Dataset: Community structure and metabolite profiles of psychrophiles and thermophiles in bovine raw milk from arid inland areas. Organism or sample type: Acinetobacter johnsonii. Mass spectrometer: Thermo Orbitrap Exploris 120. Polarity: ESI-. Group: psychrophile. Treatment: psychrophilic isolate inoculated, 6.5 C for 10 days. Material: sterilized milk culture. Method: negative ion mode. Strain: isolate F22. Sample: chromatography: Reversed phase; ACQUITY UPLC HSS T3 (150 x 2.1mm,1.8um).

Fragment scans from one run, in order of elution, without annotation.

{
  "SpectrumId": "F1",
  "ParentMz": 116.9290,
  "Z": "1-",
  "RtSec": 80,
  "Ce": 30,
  "m_z": [73.0299, 99.9261, 116.9290],
  "int": [12, 20, 1000]
}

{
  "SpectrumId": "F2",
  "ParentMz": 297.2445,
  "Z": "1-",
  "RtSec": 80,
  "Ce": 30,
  "m_z": [58.3749, 82.3656, 83.7060, 92.5706, 157.1748, 225.2042, 297.2469],
  "int": [302, 303, 351, 284, 345, 381, 1000]
}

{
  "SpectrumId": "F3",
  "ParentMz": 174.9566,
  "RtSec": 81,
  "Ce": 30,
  "m_z": [44.9984, 85.0298, 86.0332, 112.0489, 118.9668, 130.0598, 146.9618, 155.9478, 156.9449, 174.9566],
  "int": [223, 22, 21, 50, 83, 54, 1000, 30, 36, 83]
}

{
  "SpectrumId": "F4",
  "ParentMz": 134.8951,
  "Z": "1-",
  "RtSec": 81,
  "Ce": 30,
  "m_z": [55.8413, 58.8171, 67.8430, 134.8953],
  "int": [49, 51, 51, 1000]
}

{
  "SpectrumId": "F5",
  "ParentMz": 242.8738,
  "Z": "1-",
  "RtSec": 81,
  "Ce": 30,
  "m_z": [69.4095, 163.5173, 242.8726],
  "int": [199, 194, 1000]
}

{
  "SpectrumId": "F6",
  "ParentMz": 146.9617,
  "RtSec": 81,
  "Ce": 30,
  "m_z": [41.3215, 56.6034, 68.4453, 68.7982],
  "int": [858, 943, 885, 1000]
}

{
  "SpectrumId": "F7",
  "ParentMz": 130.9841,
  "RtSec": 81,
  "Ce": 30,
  "m_z": [86.0893, 102.9893, 113.8562],
  "int": [485, 1000, 563]
}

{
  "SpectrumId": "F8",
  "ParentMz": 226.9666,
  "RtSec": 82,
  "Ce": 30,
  "m_z": [79.6108, 87.8982, 124.1018],
  "int": [749, 816, 1000]
}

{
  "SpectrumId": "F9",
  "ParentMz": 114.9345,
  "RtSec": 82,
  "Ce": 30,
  "m_z": [62.4970, 70.0865, 102.9897, 114.9345],
  "int": [57, 55, 59, 1000]
}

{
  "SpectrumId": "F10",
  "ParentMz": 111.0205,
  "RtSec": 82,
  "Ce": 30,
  "m_z": [41.9987, 111.0206],
  "int": [374, 1000]
}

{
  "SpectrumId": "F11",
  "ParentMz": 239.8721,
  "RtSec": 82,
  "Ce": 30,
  "m_z": [89.9269, 121.0525, 145.9968, 176.8994, 239.8719],
  "int": [261, 265, 235, 213, 1000]
}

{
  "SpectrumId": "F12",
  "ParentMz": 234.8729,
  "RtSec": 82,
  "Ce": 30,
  "m_z": [57.3582, 75.5285, 99.5056, 200.8729, 216.8649, 234.8730],
  "int": [124, 113, 122, 137, 135, 1000]
}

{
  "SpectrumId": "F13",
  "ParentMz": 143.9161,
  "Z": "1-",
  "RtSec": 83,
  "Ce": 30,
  "m_z": [62.7890, 99.9261, 103.7408, 114.2363, 115.3924, 121.4022, 143.9160],
  "int": [88, 1000, 95, 91, 103, 79, 218]
}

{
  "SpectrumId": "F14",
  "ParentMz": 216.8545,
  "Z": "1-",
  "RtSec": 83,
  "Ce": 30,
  "m_z": [68.0998, 102.1290, 199.8520, 216.8533],
  "int": [309, 280, 1000, 980]
}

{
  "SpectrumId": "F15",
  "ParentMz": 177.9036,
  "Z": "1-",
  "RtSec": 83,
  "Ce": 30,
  "m_z": [48.2875, 78.7024, 146.2421, 149.0678, 168.8056, 177.9038],
  "int": [436, 508, 454, 533, 422, 1000]
}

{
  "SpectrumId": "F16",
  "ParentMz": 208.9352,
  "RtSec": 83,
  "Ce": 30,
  "m_z": [50.3304, 84.2878, 113.4930, 176.6253, 193.9019],
  "int": [963, 983, 854, 913, 1000]
}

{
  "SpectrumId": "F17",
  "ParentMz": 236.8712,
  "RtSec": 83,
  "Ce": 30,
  "m_z": [60.0062, 68.8957, 185.8689, 236.8711],
  "int": [277, 278, 309, 1000]
}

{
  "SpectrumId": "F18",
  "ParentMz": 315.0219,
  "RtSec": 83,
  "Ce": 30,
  "m_z": [73.7725, 77.9935, 269.0184, 315.0237],
  "int": [866, 938, 925, 1000]
}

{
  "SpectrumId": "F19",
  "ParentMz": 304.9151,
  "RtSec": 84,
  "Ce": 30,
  "m_z": [50.8758, 98.1514, 104.8127, 131.2401, 141.2269, 146.9619, 174.9570, 187.4023],
  "int": [305, 320, 317, 325, 323, 467, 1000, 348]
}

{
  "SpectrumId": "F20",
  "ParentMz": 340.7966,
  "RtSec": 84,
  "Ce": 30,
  "m_z": [67.8793, 228.9303, 340.7967],
  "int": [648, 726, 1000]
}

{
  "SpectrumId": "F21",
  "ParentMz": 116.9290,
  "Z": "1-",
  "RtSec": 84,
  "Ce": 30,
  "m_z": [73.0298, 99.9261, 116.9290],
  "int": [14, 20, 1000]
}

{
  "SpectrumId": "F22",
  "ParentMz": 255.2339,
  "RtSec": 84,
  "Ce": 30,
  "m_z": [88.6396, 150.6281, 165.5363, 191.3159, 255.2352],
  "int": [216, 238, 275, 254, 1000]
}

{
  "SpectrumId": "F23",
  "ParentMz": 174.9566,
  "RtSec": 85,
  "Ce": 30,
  "m_z": [44.9984, 112.0494, 118.9666, 130.0236, 130.0595, 146.9618, 156.9446, 174.9566],
  "int": [195, 51, 89, 22, 62, 1000, 33, 100]
}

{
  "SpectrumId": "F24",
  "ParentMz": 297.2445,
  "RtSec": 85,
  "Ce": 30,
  "m_z": [56.7469, 87.9851, 101.3126, 174.3127, 297.2462],
  "int": [247, 322, 279, 260, 1000]
}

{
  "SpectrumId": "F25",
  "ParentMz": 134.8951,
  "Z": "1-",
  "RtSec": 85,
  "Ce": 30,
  "m_z": [69.9158, 134.8953],
  "int": [45, 1000]
}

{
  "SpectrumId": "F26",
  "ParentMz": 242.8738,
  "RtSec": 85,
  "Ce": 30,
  "m_z": [109.9772, 174.9568, 242.8733],
  "int": [160, 267, 1000]
}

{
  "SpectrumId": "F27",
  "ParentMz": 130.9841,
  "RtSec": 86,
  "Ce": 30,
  "m_z": [53.0208, 66.9458, 102.9891],
  "int": [422, 572, 1000]
}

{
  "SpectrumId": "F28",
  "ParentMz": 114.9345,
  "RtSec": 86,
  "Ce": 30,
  "m_z": [42.9857, 85.9810, 86.9948, 102.9893, 114.9347],
  "int": [73, 64, 74, 83, 1000]
}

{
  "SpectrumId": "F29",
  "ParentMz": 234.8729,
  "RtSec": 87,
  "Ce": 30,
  "m_z": [74.5074, 85.7155, 87.2741, 166.7906, 234.8729],
  "int": [110, 122, 116, 127, 1000]
}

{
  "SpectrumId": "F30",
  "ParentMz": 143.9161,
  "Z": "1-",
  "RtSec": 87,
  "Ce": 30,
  "m_z": [67.2221, 69.3856, 99.9263, 104.8392, 132.4969, 143.9166],
  "int": [84, 77, 1000, 97, 75, 186]
}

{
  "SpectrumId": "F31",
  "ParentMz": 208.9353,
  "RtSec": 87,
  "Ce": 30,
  "m_z": [60.4155, 64.4581, 114.9390, 149.4481],
  "int": [879, 912, 810, 1000]
}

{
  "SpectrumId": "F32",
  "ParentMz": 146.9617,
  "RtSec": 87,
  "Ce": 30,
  "m_z": [42.0352, 44.9984, 50.9243, 118.9667],
  "int": [582, 771, 644, 1000]
}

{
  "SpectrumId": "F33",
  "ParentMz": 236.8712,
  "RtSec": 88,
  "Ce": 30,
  "m_z": [69.9948, 101.0887, 123.8327, 236.8714],
  "int": [183, 170, 166, 1000]
}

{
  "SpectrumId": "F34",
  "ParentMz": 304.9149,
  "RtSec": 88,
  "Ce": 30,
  "m_z": [83.0364, 105.5984, 131.2949, 174.9565, 194.3624],
  "int": [264, 309, 305, 1000, 318]
}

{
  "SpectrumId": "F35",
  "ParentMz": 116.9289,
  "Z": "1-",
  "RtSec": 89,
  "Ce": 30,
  "m_z": [73.0298, 99.9261, 116.9290],
  "int": [11, 19, 1000]
}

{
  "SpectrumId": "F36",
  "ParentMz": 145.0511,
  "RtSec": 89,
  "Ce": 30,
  "m_z": [60.0101, 99.9263, 100.9264, 101.0612, 145.0527],
  "int": [711, 746, 999, 949, 1000]
}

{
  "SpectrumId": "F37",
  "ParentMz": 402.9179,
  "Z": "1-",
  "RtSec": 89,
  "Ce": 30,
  "m_z": [54.0182, 174.9568, 221.2638, 238.7317, 384.1302],
  "int": [422, 1000, 478, 421, 411]
}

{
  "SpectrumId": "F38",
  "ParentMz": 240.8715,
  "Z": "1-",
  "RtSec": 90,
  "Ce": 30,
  "m_z": [239.8730, 240.8717, 240.9020],
  "int": [134, 1000, 91]
}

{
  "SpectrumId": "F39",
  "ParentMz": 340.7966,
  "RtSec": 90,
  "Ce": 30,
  "m_z": [54.6084, 170.9932, 322.7903, 340.7982],
  "int": [525, 496, 588, 1000]
}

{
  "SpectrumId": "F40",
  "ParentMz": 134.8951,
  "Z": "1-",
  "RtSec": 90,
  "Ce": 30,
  "m_z": [70.9871, 97.2650, 101.3550, 134.8949],
  "int": [52, 49, 58, 1000]
}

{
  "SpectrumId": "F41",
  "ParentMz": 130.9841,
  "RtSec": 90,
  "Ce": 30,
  "m_z": [41.0727, 87.0460, 88.2260, 102.9895],
  "int": [790, 1000, 846, 942]
}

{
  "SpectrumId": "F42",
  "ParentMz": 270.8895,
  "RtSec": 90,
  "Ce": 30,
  "m_z": [50.0009, 69.0682, 109.1246, 114.9348, 256.8873, 268.2773],
  "int": [295, 338, 341, 1000, 329, 376]
}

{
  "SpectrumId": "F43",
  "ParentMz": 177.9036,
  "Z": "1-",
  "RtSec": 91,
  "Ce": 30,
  "m_z": [54.2515, 140.1137, 156.2408, 162.5033, 177.9032],
  "int": [347, 369, 339, 352, 1000]
}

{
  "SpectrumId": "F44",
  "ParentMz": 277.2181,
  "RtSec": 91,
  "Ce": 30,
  "m_z": [54.1111, 96.4253, 114.6015, 159.3389, 159.9659, 221.7284, 233.5662, 277.2185],
  "int": [456, 411, 470, 405, 422, 406, 415, 1000]
}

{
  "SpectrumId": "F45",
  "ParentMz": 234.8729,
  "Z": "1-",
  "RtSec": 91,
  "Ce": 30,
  "m_z": [71.6782, 92.8488, 98.6111, 234.8735],
  "int": [140, 141, 114, 1000]
}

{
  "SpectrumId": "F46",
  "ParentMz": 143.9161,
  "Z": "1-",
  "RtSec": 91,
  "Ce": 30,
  "m_z": [48.3152, 52.6218, 62.4515, 63.7139, 99.9263, 143.9160],
  "int": [82, 87, 93, 97, 1000, 232]
}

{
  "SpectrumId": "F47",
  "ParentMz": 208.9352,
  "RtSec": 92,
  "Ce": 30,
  "m_z": [105.4699, 108.4269, 115.3845, 152.0561],
  "int": [901, 1000, 896, 901]
}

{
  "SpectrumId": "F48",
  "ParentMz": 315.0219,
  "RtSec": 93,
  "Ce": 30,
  "m_z": [253.4181, 254.7209, 274.1011],
  "int": [1000, 938, 961]
}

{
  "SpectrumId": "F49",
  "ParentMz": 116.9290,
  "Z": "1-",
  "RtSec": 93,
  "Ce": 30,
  "m_z": [73.0298, 99.9261, 116.9290],
  "int": [13, 18, 1000]
}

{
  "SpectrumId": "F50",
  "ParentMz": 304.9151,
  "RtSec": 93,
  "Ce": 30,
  "m_z": [54.0193, 108.0747, 118.0819, 146.9616, 174.9570, 182.8468],
  "int": [222, 206, 207, 363, 1000, 191]
}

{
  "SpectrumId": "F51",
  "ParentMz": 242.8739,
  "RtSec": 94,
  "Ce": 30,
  "m_z": [52.3801, 95.6007, 139.1900, 242.8735],
  "int": [224, 247, 248, 1000]
}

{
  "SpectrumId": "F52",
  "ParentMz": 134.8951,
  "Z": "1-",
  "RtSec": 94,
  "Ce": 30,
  "m_z": [125.8360, 134.8952],
  "int": [66, 1000]
}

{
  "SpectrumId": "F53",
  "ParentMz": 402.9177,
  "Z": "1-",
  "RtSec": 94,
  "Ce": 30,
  "m_z": [174.9567, 211.1212, 231.2936, 400.9850],
  "int": [1000, 494, 567, 586]
}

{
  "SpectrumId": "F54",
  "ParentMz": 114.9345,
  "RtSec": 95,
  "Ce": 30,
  "m_z": [49.0673, 51.0761, 85.1109, 114.9347],
  "int": [57, 57, 70, 1000]
}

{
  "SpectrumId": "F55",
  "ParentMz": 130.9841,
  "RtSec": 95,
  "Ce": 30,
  "m_z": [40.6440, 54.8415, 79.8183, 94.8187, 102.9890, 106.7840, 114.8949],
  "int": [561, 534, 497, 687, 1000, 562, 552]
}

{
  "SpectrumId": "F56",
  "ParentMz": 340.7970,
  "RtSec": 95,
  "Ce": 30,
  "m_z": [65.6733, 137.5445, 340.7968],
  "int": [470, 528, 1000]
}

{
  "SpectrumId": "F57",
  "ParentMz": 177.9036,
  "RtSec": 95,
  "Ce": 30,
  "m_z": [52.7682, 95.7510, 170.9981, 177.9039],
  "int": [298, 302, 326, 1000]
}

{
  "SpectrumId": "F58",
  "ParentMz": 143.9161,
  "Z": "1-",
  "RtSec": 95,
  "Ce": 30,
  "m_z": [60.8975, 79.0976, 99.9262, 104.0146, 119.1251, 143.9168],
  "int": [95, 86, 1000, 94, 90, 301]
}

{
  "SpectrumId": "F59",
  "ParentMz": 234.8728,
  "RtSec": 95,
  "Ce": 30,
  "m_z": [120.5256, 155.2268, 164.6370, 212.7042, 214.6151, 234.8727],
  "int": [130, 118, 101, 116, 116, 1000]
}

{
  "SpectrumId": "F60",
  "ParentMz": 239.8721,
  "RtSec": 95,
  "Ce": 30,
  "m_z": [58.3144, 68.2823, 79.6382, 86.1629, 107.6927, 159.7279, 194.9071, 239.8725],
  "int": [182, 171, 169, 177, 179, 172, 225, 1000]
}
